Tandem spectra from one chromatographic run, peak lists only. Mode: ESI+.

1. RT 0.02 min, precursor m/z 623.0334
strong (>30%): 393.9716 455.9865 475.9933 477.9891 540.0055 558.0156 623.0317
medium (5-30%): 245.9374 269.9360 287.9462 289.9432 290.9262 329.9583 331.9549 333.9496 351.9597 395.9652 413.9760 415.9721 457.9863 478.9898 541.0101

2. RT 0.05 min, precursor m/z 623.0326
strong (>30%): 540.0074 623.0320
medium (5-30%): 289.9413 331.9528 351.9615 393.9689 411.9811 413.9771 415.9725 455.9872 456.9918 457.9802 475.9927 477.9886 478.9904 541.0079 558.0174
weak (<5%): 245.9371 329.9570 477.0009 559.0211 602.0242

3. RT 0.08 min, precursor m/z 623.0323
strong (>30%): 540.0063 623.0322
medium (5-30%): 331.9543 351.9605 393.9717 413.9785 415.9716 455.9887 475.9939 477.9896 478.9894 541.0095 558.0164
weak (<5%): 291.9389 333.9480 353.9520 456.9910 457.9842

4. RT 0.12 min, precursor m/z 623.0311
strong (>30%): 477.9886 540.0059 558.0161 623.0319
medium (5-30%): 289.9456 331.9541 351.9609 393.9709 395.9714 413.9756 415.9736 455.9869 457.9821 475.9929 541.0089
weak (<5%): 287.9460 333.9567 353.9518 476.9968 478.9814 559.0248

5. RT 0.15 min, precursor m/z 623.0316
strong (>30%): 540.0067 623.0318
medium (5-30%): 289.9435 331.9536 351.9585 393.9723 413.9760 415.9720 455.9887 475.9957 477.9908 478.9898 541.0105 558.0157
weak (<5%): 287.9480 291.9391 373.9622 391.9740

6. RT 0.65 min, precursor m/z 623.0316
strong (>30%): 477.9899 540.0064 558.0186 623.0343
medium (5-30%): 289.9430 311.9486 331.9560 351.9628 393.9707 413.9781 415.9772 455.9876 457.9848 475.9965 478.9910 541.0115
weak (<5%): 248.9776 291.9378 333.9500 373.9658 395.9669

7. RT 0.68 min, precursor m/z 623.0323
strong (>30%): 540.0068 623.0323
medium (5-30%): 331.9535 351.9589 353.9551 393.9728 413.9758 415.9720 455.9854 457.9870 475.9927 477.9895 541.0084 558.0175
weak (<5%): 125.9923 287.9490 289.9453 291.9415 333.9461 395.9704 478.9876

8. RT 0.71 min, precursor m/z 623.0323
strong (>30%): 540.0085 623.0320
medium (5-30%): 331.9548 351.9627 393.9717 413.9723 415.9740 455.9882 457.9853 475.9947 477.9915 541.0089 558.0176 559.0257
weak (<5%): 248.9175 289.9433 309.9531 329.9609 373.9683 478.9983

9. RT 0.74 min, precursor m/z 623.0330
strong (>30%): 540.0070 623.0311
medium (5-30%): 289.9427 331.9535 351.9597 353.9562 393.9724 413.9774 415.9712 455.9889 457.9796 475.9946 477.9923 541.0058 558.0172 559.0192
weak (<5%): 269.9373 373.9726

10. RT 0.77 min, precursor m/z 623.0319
strong (>30%): 540.0053 623.0320
medium (5-30%): 331.9561 351.9590 353.9536 393.9704 413.9818 415.9708 455.9858 457.9790 475.9903 477.9910 541.0068 558.0167
weak (<5%): 289.9460 329.9544 333.9503 373.9621

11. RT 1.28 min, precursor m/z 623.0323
strong (>30%): 540.0055 623.0327
medium (5-30%): 289.9423 331.9530 351.9619 393.9702 413.9736 415.9724 455.9847 475.9923 477.9893 541.0058 558.0143
weak (<5%): 125.9927 248.9812 290.9271 349.9595 391.9757 395.9671 457.9834

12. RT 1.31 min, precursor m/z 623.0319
strong (>30%): 477.9909 540.0061 623.0331
medium (5-30%): 269.9370 287.9480 289.9440 331.9536 351.9588 353.9559 391.9751 393.9725 413.9786 415.9724 455.9872 475.9906 541.0054 558.0151
weak (<5%): 290.9265 291.9422 333.9547 352.9508 457.9851

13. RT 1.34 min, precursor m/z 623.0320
strong (>30%): 540.0042 558.0153 623.0317
medium (5-30%): 289.9404 331.9548 351.9613 393.9692 413.9764 415.9753 455.9886 475.9954 477.9879 541.0109
weak (<5%): 269.9366 457.9811 476.9987 559.0154

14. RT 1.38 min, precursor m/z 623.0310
strong (>30%): 540.0066 623.0311
medium (5-30%): 125.9913 289.9426 331.9532 393.9692 413.9736 415.9706 455.9883 457.9875 475.9920 477.9861 541.0110 558.0171
weak (<5%): 351.9578 395.9710 476.9926 559.0139

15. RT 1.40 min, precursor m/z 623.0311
strong (>30%): 477.9903 540.0053 558.0162 623.0337
medium (5-30%): 291.9362 331.9547 351.9623 393.9698 413.9759 415.9740 455.9860 457.9790 475.9930 541.0062
weak (<5%): 333.9458 353.9574 373.9669 559.0273 602.0220

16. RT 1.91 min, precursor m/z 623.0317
strong (>30%): 540.0060 623.0327
medium (5-30%): 289.9452 331.9574 351.9597 393.9707 413.9779 415.9741 455.9846 457.9865 475.9970 477.9894 541.0067 558.0174
weak (<5%): 290.9298 395.9678 476.9928

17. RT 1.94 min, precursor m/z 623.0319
strong (>30%): 540.0068 623.0302
medium (5-30%): 287.9495 289.9464 331.9536 351.9625 393.9735 413.9753 415.9695 455.9847 457.9834 475.9948 477.9896 541.0093 558.0165
weak (<5%): 291.9362 311.9485 329.9583 333.9533 395.9692 478.9813

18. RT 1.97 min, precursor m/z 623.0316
strong (>30%): 477.9899 540.0048 623.0323
medium (5-30%): 331.9541 393.9701 413.9764 415.9735 455.9846 475.9948 541.0121 558.0162
weak (<5%): 269.9387 287.9474 329.9576 351.9598 373.9602 478.9847 494.0081 559.0203

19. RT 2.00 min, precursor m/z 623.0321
strong (>30%): 477.9894 540.0054 558.0164 623.0321
medium (5-30%): 267.9411 289.9398 331.9526 351.9627 393.9709 413.9826 415.9743 455.9878 475.9913 541.0071 559.0244
weak (<5%): 245.9383 353.9584 395.9652 457.9874 602.0226

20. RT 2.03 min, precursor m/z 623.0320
strong (>30%): 540.0060 623.0316
medium (5-30%): 331.9526 351.9575 393.9692 413.9781 415.9743 455.9857 457.9863 475.9940 477.9899 541.0116 558.0154
weak (<5%): 269.9369 289.9418 373.9616 559.0187

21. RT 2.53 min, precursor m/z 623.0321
strong (>30%): 477.9882 540.0068 623.0331
medium (5-30%): 331.9535 351.9597 393.9708 413.9765 415.9705 455.9877 475.9945 478.9945 541.0110 558.0165
weak (<5%): 289.9438 290.9287 329.9604 373.9641 395.9664 416.9571 494.0000

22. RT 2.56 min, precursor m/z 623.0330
strong (>30%): 477.9887 540.0054 623.0330
medium (5-30%): 331.9568 351.9577 393.9724 413.9772 415.9725 455.9865 475.9923 478.9894 541.0051 558.0190
weak (<5%): 247.9315 269.9409 291.9346 309.9509 311.9470 373.9656 457.9869

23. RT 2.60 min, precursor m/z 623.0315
strong (>30%): 540.0067 623.0328
medium (5-30%): 186.9635 331.9519 351.9593 393.9711 413.9776 415.9734 455.9862 457.9803 475.9910 477.9903 541.0046 558.0161
weak (<5%): 269.9380 289.9457 352.9469 395.9654 478.9857

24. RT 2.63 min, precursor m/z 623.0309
strong (>30%): 477.9883 540.0067 623.0312
medium (5-30%): 331.9536 351.9602 353.9543 393.9703 413.9771 415.9732 455.9862 475.9931 541.0076 558.0172
weak (<5%): 289.9434 349.9671 373.9605 457.9858

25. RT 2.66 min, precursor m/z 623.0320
strong (>30%): 477.9875 540.0064 558.0151 623.0313
medium (5-30%): 289.9445 331.9528 351.9583 393.9692 413.9761 415.9727 455.9861 457.9800 475.9958 478.9942 541.0087
weak (<5%): 333.9456 353.9605

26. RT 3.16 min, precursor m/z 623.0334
strong (>30%): 477.9890 540.0053 623.0328
medium (5-30%): 331.9548 351.9607 393.9733 413.9756 415.9725 455.9865 475.9937 558.0144
weak (<5%): 245.9379 248.9796 311.9503 352.9400 353.9532 373.9697 391.9712 395.9630 457.9849 478.9822 541.0031

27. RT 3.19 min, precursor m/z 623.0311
strong (>30%): 477.9902 540.0069 558.0145 623.0312
medium (5-30%): 289.9420 291.9390 331.9529 333.9481 351.9603 373.9659 393.9709 413.9785 415.9731 455.9885 457.9802 475.9958 541.0091
weak (<5%): 125.9900 245.9390 337.1277 478.9950

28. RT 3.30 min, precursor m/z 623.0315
strong (>30%): 477.9888 540.0065 623.0319
medium (5-30%): 331.9537 351.9630 393.9712 413.9755 415.9714 455.9882 475.9958 541.0090 558.0171
weak (<5%): 209.0783 237.1120 289.9424 329.9562 333.9470 457.9909 478.9965

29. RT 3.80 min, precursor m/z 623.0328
strong (>30%): 477.9880 540.0057 558.0150 623.0309
medium (5-30%): 137.0585 289.9426 331.9549 393.9702 413.9774 415.9727 455.9916 457.9803 475.9964 541.0092
weak (<5%): 123.0399 123.0808 181.0842 223.0939 247.9315 323.1419 351.9600 559.0217

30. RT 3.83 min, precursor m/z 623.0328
strong (>30%): 477.9917 540.0062 623.0317
medium (5-30%): 123.0418 289.9427 290.9270 331.9505 351.9608 353.9568 373.9683 393.9723 413.9781 415.9736 455.9849 457.9830 475.9970 478.9855 541.0089 558.0161
weak (<5%): 333.9516

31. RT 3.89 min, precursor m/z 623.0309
strong (>30%): 477.9887 540.0065 558.0151 623.0332
medium (5-30%): 137.0562 209.0783 287.9480 331.9551 393.9713 413.9786 415.9705 455.9903 475.9922 541.0117 559.0159
weak (<5%): 123.0415 248.9802 353.9597

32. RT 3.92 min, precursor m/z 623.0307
strong (>30%): 477.9901 540.0053 558.0157 623.0320
medium (5-30%): 274.9344 287.9437 289.9475 323.1455 329.9588 331.9572 351.9576 353.9548 391.9751 393.9762 395.9686 413.9744 415.9767 455.9868 457.9837 475.9943 478.9934 541.0089

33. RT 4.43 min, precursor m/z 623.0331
strong (>30%): 477.9905 540.0054 558.0157 623.0336
medium (5-30%): 123.0423 137.0566 181.0842 204.9752 307.1520 309.1306 351.9593 393.9716 395.9665 413.9785 415.9724 416.9628 455.9877 457.9815 475.9939 541.0070 621.3147 621.4194

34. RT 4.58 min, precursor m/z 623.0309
strong (>30%): 477.9878 540.0063 623.0308
medium (5-30%): 123.0413 123.0798 235.1334 331.9561 351.9601 373.9700 393.9694 413.9767 415.9736 455.9890 457.9865 475.9943 541.0103 558.0172 559.0196
weak (<5%): 181.0882 209.0800 289.9468 353.9589

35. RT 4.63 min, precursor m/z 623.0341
strong (>30%): 540.0074 558.0157 623.0313
medium (5-30%): 123.0799 209.0775 331.9543 351.9581 393.9743 413.9812 415.9707 455.9860 475.9879 477.9903 541.0112
weak (<5%): 137.0564 163.0743 223.0951 267.1216 289.9420 290.9244 311.9453 457.9871

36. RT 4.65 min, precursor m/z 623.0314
strong (>30%): 540.0077 623.0312
medium (5-30%): 123.0414 123.0821 181.0842 331.9543 393.9705 395.9739 413.9766 415.9740 455.9927 475.9936 477.9888 541.0088 558.0178
weak (<5%): 209.0764 237.1074 289.9397 295.1519 321.1284 329.9556 351.9608

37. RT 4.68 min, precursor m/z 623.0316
strong (>30%): 477.9884 540.0069 558.0178 623.0316
medium (5-30%): 97.0662 123.0416 123.0796 137.0559 181.0830 193.0861 209.0791 323.1509 331.9534 351.9630 373.9702 393.9703 413.9793 415.9722 455.9943 457.9843 475.9929 541.0019

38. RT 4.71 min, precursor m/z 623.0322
strong (>30%): 540.0056 623.0317
medium (5-30%): 123.0412 137.0552 209.0790 237.1114 289.9432 331.9505 393.9703 413.9743 415.9699 455.9883 475.9925 477.9895 541.0074 558.0157
weak (<5%): 181.0832 311.1493 333.9503 351.9557 354.9424 457.9879

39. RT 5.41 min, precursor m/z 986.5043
strong (>30%): 193.1585
medium (5-30%): 109.0637 123.0414 130.0644 179.0706 181.0867 194.1634 195.0970 255.1203 311.1436 462.2267 509.2516 510.2553
weak (<5%): 115.0739 123.0781 137.0605 267.1185 295.1602 323.1448 477.2602 543.2822 555.3072

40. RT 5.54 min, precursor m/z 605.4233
strong (>30%): 605.4247
medium (5-30%): 113.0588 123.0407 124.0466 124.0852 137.0571 179.0713 181.0808 183.0647 193.0824 197.0801 209.0777 211.0945 237.1094 255.1189 267.1233 271.1168 279.1273 281.1407 307.1516 329.1604 335.1891

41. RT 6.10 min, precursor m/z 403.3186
strong (>30%): 403.3175
medium (5-30%): 91.0509 99.0833 101.0618 119.0864 123.0415 123.0780 130.0637 137.0567 165.0517 165.0929 179.1064 181.0846 183.0623 197.0761 211.0974 214.1169 235.0934 239.0846 255.1197 329.1620 401.3016

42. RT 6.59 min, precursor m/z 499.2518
strong (>30%): 123.0412 137.0567 177.0891 181.0842 195.0990 209.0787 223.0951 237.1092 255.1206 295.1522
medium (5-30%): 121.0631 123.0771 179.0690 183.0628 221.1168 235.1272 251.1241 253.1044 309.1651 369.1866 497.2366 499.2583

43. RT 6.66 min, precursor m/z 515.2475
strong (>30%): 123.0422 137.0569 181.0833 197.0786 209.0789 255.1226 329.1591
medium (5-30%): 97.0647 123.0792 179.1029 183.0645 193.0835 195.0999 221.1175 223.0927 237.1122 251.0875 269.1341 295.1502 311.1463 385.1837 513.2715

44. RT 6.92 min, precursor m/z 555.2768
strong (>30%): 123.0422 137.0584 181.0844 195.0992 237.1092 251.1273 255.1197 295.1510 311.1468
medium (5-30%): 163.0715 164.0786 177.0886 179.0697 193.0853 207.0982 209.0779 221.1165 253.1015 307.1517 351.1797 425.2139 555.2787

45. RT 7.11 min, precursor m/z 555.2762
strong (>30%): 123.0411 137.0578 179.0679 181.0847 193.0832 195.1003 197.0786 209.0794 237.1098 251.1259 253.1041 295.1516 313.1628
medium (5-30%): 223.0926 235.1310 249.1107 253.1410 255.1220 267.1217 293.1382 309.1630 555.2767

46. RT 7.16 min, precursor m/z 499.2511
strong (>30%): 123.0417 137.0579 181.0830 195.0992 209.0783 237.1088 255.1212 295.1528
medium (5-30%): 121.0620 177.0875 179.0688 193.0844 197.0793 223.0922 239.1222 251.1231 253.1053 267.1192 309.1695 311.1423 369.1915 497.2611

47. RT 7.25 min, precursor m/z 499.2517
strong (>30%): 121.0621 123.0415 137.0571 181.0840 183.0618 195.0995 197.0795 209.0794 223.0951 237.1089 253.1037 255.1243 295.1556
medium (5-30%): 123.0823 179.0691 179.1054 251.1272 253.1422 293.1728 295.1168 309.1665 499.2554

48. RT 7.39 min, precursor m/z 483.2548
strong (>30%): 123.0424 137.0571 163.0744 177.0896 179.0691 181.0836 195.1001 197.0778 209.0789 223.0945 235.1314 237.1084 251.1270 255.1182 293.1336 295.1513 481.2776 483.2567
medium (5-30%): 164.0800 193.0808 221.1160 253.1055

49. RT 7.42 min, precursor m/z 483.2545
strong (>30%): 123.0415 137.0569 163.0736 179.0691 179.1032 181.0827 193.0825 195.0968 209.0798 223.0943 235.1297 237.1100 253.1050 253.1415 255.1206 267.1187 277.1390 283.1139 293.1372 295.1519 353.1927 483.2509

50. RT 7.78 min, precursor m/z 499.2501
strong (>30%): 121.0619 123.0420 137.0571 181.0839 193.0855 195.1001 209.0789 223.0953 237.1098 255.1192 295.1534
medium (5-30%): 165.0518 197.0794 239.0878 251.1290 253.1069 253.1415 267.1225 293.1396 309.1666 367.1713 499.2475

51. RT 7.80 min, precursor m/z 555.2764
strong (>30%): 123.0417 179.0674 181.0844 193.0827 195.1014 209.0762 223.0942 237.1107 251.1279 253.1068 255.1203 295.1528
medium (5-30%): 137.0552 138.0641 179.1057 197.0813 207.0994 239.1269 267.1237 295.1131 311.1447 553.2584

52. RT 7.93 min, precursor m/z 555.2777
strong (>30%): 121.0623 123.0424 137.0561 181.0838 193.0825 195.0999 197.0798 209.0783 237.1099 253.1031 255.1199 267.1223 295.1512 309.1312 313.1630
medium (5-30%): 163.0742 183.0628 223.0979 235.1319 251.1268 265.1049 311.1428

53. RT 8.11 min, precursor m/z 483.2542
strong (>30%): 121.0631 123.0411 137.0582 179.0681 181.0826 193.0850 195.0984 209.0809 223.0933 237.1083 255.1212 291.1569 295.1539 351.1774 353.1974 483.2566
medium (5-30%): 122.0959 163.0740 197.0785 253.1068 267.1245 481.2494

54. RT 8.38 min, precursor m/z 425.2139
strong (>30%): 121.0617 123.0413 179.0657 181.0829 183.0627 193.0834 195.0976 221.1140 223.0926 237.1104 255.1206 293.1371 295.1507 425.2198
medium (5-30%): 123.0801 137.0581 163.0738 209.0777 235.1320 251.1257 267.1245 423.2389

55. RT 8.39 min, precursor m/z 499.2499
strong (>30%): 123.0407 137.0568 179.1036 181.0832 197.0767 209.0774 223.0946 237.1087 251.1250 255.1209 267.1189 295.1511 499.2518
medium (5-30%): 121.0603 165.0520 179.0664 183.0633 193.0825 195.0995 235.1298 253.1079 369.1815

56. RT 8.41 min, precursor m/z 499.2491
strong (>30%): 123.0420 137.0567 179.1061 181.0821 183.0634 195.0967 197.0768 209.0781 223.0930 235.1316 237.1115 255.1188 267.1189 311.1426 367.1700 497.2677 499.2495
medium (5-30%): 179.0661 193.0822 293.1358 295.1505 309.1635

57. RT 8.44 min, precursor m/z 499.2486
strong (>30%): 121.0611 123.0415 137.0556 179.0664 181.0831 193.0829 195.0985 209.0776 223.0941 237.1100 253.1014 255.1207 267.1194 295.1499 497.2368
medium (5-30%): 164.0794 197.0770 235.1309 251.1254 309.1308 309.1656 499.2466

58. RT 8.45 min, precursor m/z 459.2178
strong (>30%): 123.0403 197.0792 255.1204 457.3493
medium (5-30%): 137.0565 179.0660 181.0823 183.0623 184.0663 195.0975 235.1308 237.1096 237.1473 251.1241 253.1021 253.1416 267.1166 269.1337 313.1601 325.1627 329.1594 459.2130

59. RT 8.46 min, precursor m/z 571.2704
strong (>30%): 123.0418 137.0566 181.0834 195.1005 197.0770 209.0798 235.1294 237.1105 255.1209 313.1624 329.1543
medium (5-30%): 177.0886 183.0596 223.0916 251.1235 253.1067 267.1190 269.1357 295.1538 311.1457 325.1661 383.2002

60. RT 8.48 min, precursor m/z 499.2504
strong (>30%): 121.0615 123.0403 137.0567 179.0657 179.1043 181.0830 195.0974 209.0786 223.0926 235.1299 237.1104 251.1256 253.1036 255.1172 295.1513 369.1861
medium (5-30%): 177.0900 183.0617 193.0836 293.1356 497.2387 499.2538

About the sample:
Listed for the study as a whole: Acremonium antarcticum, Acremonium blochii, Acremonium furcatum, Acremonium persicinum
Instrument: impact HD
Preparation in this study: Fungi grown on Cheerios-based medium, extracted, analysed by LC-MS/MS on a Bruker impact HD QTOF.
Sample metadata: medium: Cheerios-based medium; method: LC-MS/MS, Bruker impact HD
Title: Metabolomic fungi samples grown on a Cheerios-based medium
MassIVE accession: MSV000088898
